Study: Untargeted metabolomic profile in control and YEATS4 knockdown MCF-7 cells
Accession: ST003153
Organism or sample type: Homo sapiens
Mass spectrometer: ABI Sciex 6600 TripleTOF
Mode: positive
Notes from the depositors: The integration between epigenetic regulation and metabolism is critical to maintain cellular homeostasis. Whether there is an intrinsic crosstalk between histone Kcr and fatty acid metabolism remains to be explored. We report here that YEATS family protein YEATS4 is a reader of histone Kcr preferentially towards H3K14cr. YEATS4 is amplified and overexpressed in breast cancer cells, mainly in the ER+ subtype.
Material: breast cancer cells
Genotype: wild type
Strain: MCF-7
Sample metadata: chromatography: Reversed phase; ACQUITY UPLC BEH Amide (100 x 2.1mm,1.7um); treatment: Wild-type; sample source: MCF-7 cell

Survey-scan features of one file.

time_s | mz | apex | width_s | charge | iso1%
326 | 678.368 | 2.8e3 | 3 | - | -
326 | 207.996 | 2.8e3 | 3 | - | -
326 | 83.012 | 2.7e3 | 57 | - | -
326 | 178.092 | 2.7e3 | 5 | - | -
326 | 809.448 | 2.4e3 | 3 | 1 | 62
326 | 433.193 | 1.7e3 | 3 | - | -
326 | 285.139 | 1.1e4 | 3 | - | -
326 | 285.025 | 8.4e3 | 2 | - | -
326 | 115.053 | 7.8e3 | 4 | - | -
326 | 131.682 | 7.5e3 | 6 | - | -
326 | 416.215 | 6.0e3 | 3 | 1 | 20
326 | 152.027 | 5.4e3 | 5 | - | -
326 | 212.041 | 5.4e3 | 2 | - | -
326 | 269.050 | 4.7e3 | 3 | - | -
326 | 547.288 | 4.1e3 | 3 | - | -
326 | 87.058 | 3.2e3 | 4 | - | -
326 | 569.157 | 2.2e3 | 2 | - | -
326 | 585.128 | 2.1e3 | 2 | - | -
326 | 230.055 | 2.1e3 | 3 | - | -
326 | 322.983 | 2.1e3 | 3 | - | -
326 | 700.227 | 1.5e3 | 3 | - | -
327 | 91.061 | 7.7e3 | 5 | - | -
327 | 323.098 | 3.1e3 | 5 | - | -
327 | 172.036 | 2.3e3 | 4 | - | -
327 | 102.935 | 2.1e3 | 29 | - | -
327 | 513.151 | 2.1e3 | 3 | - | -
328 | 279.169 | 3.5e3 | 16 | - | -
328 | 92.062 | 1.7e3 | 4 | - | -
328 | 144.106 | 1.4e3 | 3 | - | -
328 | 158.123 | 6.3e3 | 5 | - | -
328 | 289.062 | 4.0e3 | 4 | - | -
328 | 126.094 | 2.5e3 | 3 | - | -
329 | 233.053 | 1.2e4 | 3 | - | -
329 | 184.080 | 8.4e3 | 3 | - | -
329 | 147.082 | 7.9e3 | 3 | - | -
329 | 116.074 | 5.9e3 | 4 | - | -
329 | 277.082 | 5.5e3 | 2 | - | -
329 | 70.067 | 5.1e3 | 4 | - | -
329 | 174.013 | 4.6e3 | 3 | - | -
329 | 218.042 | 2.7e3 | 3 | - | -
329 | 731.356 | 2.2e3 | 3 | 2 | 77
329 | 449.242 | 2.0e3 | 3 | - | -
329 | 347.111 | 1.5e3 | 3 | - | -
329 | 213.132 | 1.4e3 | 3 | - | -
330 | 171.083 | 1.4e4 | 3 | - | -
330 | 84.047 | 1.3e4 | 3 | - | -
330 | 136.052 | 9.9e3 | 7 | - | -
330 | 321.056 | 7.9e3 | 3 | - | -
330 | 180.009 | 7.8e3 | 3 | - | -
330 | 210.092 | 7.7e3 | 3 | - | -
330 | 211.113 | 6.5e3 | 4 | - | -
330 | 175.125 | 6.2e3 | 4 | - | -
330 | 156.081 | 5.5e3 | 4 | - | -
330 | 110.074 | 5.3e3 | 4 | - | -
330 | 176.047 | 3.8e3 | 3 | - | -
330 | 130.054 | 3.5e3 | 3 | - | -
330 | 411.051 | 1.0e4 | 2 | - | -
330 | 230.196 | 5.2e3 | 3 | - | -
331 | 141.989 | 1.3e4 | 3 | - | -
331 | 373.995 | 9.2e3 | 3 | - | -
331 | 223.996 | 8.5e3 | 3 | - | -
332 | 246.042 | 1.4e4 | 5 | - | -
332 | 256.024 | 1.0e4 | 8 | - | -
332 | 357.076 | 7.2e3 | 3 | - | -
332 | 456.002 | 5.0e3 | 8 | - | -
332 | 279.986 | 4.4e3 | 8 | - | -
332 | 518.004 | 3.7e3 | 8 | - | -
332 | 538.008 | 2.9e3 | 7 | - | -
333 | 125.025 | 1.3e4 | 5 | - | -
333 | 321.999 | 1.2e4 | 7 | - | -
333 | 410.055 | 1.2e4 | 6 | - | -
333 | 486.012 | 9.0e3 | 6 | - | -
333 | 404.005 | 8.2e3 | 7 | - | -
333 | 361.994 | 3.4e3 | 9 | - | -
333 | 498.982 | 3.1e3 | 5 | - | -
333 | 443.999 | 2.9e3 | 7 | - | -
333 | 620.014 | 2.8e3 | 6 | - | -
333 | 514.045 | 2.2e3 | 6 | - | -
334 | 266.108 | 1.3e4 | 3 | - | -
334 | 656.075 | 9.4e3 | 4 | - | -
334 | 430.121 | 7.1e3 | 4 | - | -
334 | 708.068 | 6.8e3 | 4 | - | -
334 | 645.461 | 5.5e3 | 5 | - | -
334 | 380.043 | 4.1e3 | 6 | - | -
334 | 469.467 | 3.1e3 | 4 | - | -
334 | 577.469 | 2.9e3 | 4 | - | -
334 | 495.462 | 2.4e3 | 4 | - | -
334 | 493.922 | 2.3e3 | 5 | - | -
334 | 536.465 | 2.2e3 | 4 | - | -
334 | 779.954 | 1.4e4 | 4 | 1 | 27
334 | 544.058 | 1.4e4 | 4 | 1 | 20
334 | 473.017 | 1.4e4 | 5 | - | -
334 | 691.025 | 1.3e4 | 3 | 2 | 53
334 | 539.493 | 1.3e4 | 4 | - | -
334 | 861.961 | 1.3e4 | 4 | 1 | 33
334 | 468.966 | 1.2e4 | 4 | - | -
334 | 1137.007 | 1.2e4 | 4 | - | -
334 | 462.051 | 1.2e4 | 6 | - | -
334 | 738.949 | 1.2e4 | 4 | - | -
334 | 1089.081 | 1.2e4 | 3 | 1 | 40
